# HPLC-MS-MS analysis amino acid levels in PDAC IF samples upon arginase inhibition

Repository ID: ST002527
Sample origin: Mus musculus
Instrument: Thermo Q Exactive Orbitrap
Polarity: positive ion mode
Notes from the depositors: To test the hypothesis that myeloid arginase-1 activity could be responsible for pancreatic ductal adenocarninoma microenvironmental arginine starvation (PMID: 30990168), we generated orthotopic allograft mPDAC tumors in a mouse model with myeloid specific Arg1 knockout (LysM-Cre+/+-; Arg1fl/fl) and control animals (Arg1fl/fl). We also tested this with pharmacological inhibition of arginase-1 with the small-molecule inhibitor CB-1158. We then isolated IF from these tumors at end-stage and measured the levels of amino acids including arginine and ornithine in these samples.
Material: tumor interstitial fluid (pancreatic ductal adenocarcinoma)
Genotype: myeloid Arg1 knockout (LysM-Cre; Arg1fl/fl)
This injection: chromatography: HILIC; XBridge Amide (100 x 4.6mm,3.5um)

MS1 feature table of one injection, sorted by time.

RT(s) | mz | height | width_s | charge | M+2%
470 | 192.117 | 2.3e5 | 9 | - | -
470 | 310.974 | 2.0e5 | 7 | - | -
470 | 332.221 | 1.7e5 | 7 | - | -
470 | 295.000 | 1.6e5 | 6 | - | -
470 | 173.081 | 1.3e5 | 9 | - | -
470 | 203.931 | 1.0e5 | 6 | - | -
470 | 241.103 | 6.1e4 | 13 | - | -
471 | 307.095 | 9.7e5 | 9 | 1 | -
471 | 168.043 | 4.7e5 | 8 | - | -
471 | 144.096 | 1.8e5 | 9 | - | -
471 | 435.988 | 1.7e5 | 6 | - | -
471 | 184.085 | 1.3e5 | 9 | - | -
471 | 104.603 | 1.2e5 | 24 | - | -
471 | 76.088 | 1.1e5 | 10 | - | -
471 | 74.024 | 1.0e5 | 7 | - | -
472 | 246.022 | 7.9e5 | 13 | - | -
472 | 273.018 | 6.3e5 | 17 | - | -
472 | 330.009 | 5.8e5 | 11 | - | -
472 | 198.087 | 4.6e5 | 7 | - | -
472 | 189.030 | 4.5e5 | 18 | - | -
472 | 149.999 | 4.2e5 | 18 | - | -
472 | 141.065 | 3.2e5 | 18 | - | -
472 | 306.048 | 2.1e5 | 7 | - | -
472 | 204.995 | 1.9e5 | 6 | - | -
472 | 165.126 | 1.7e5 | 11 | - | -
472 | 368.114 | 1.6e5 | 7 | - | -
472 | 147.117 | 1.5e5 | 8 | - | -
472 | 117.102 | 1.2e5 | 13 | - | -
472 | 230.044 | 1.1e5 | 16 | - | -
472 | 118.072 | 1.1e5 | 9 | - | -
472 | 96.081 | 1.0e5 | 7 | - | -
472 | 251.110 | 9.7e4 | 6 | - | -
474 | 125.970 | 6.9e5 | 11 | - | -
474 | 105.113 | 4.7e5 | 20 | - | -
474 | 270.009 | 4.2e5 | 10 | - | -
474 | 400.028 | 2.6e5 | 14 | - | -
474 | 395.023 | 2.6e5 | 11 | - | -
474 | 125.365 | 2.3e5 | 13 | - | -
474 | 265.016 | 2.2e5 | 11 | - | -
474 | 145.052 | 2.0e5 | 13 | - | -
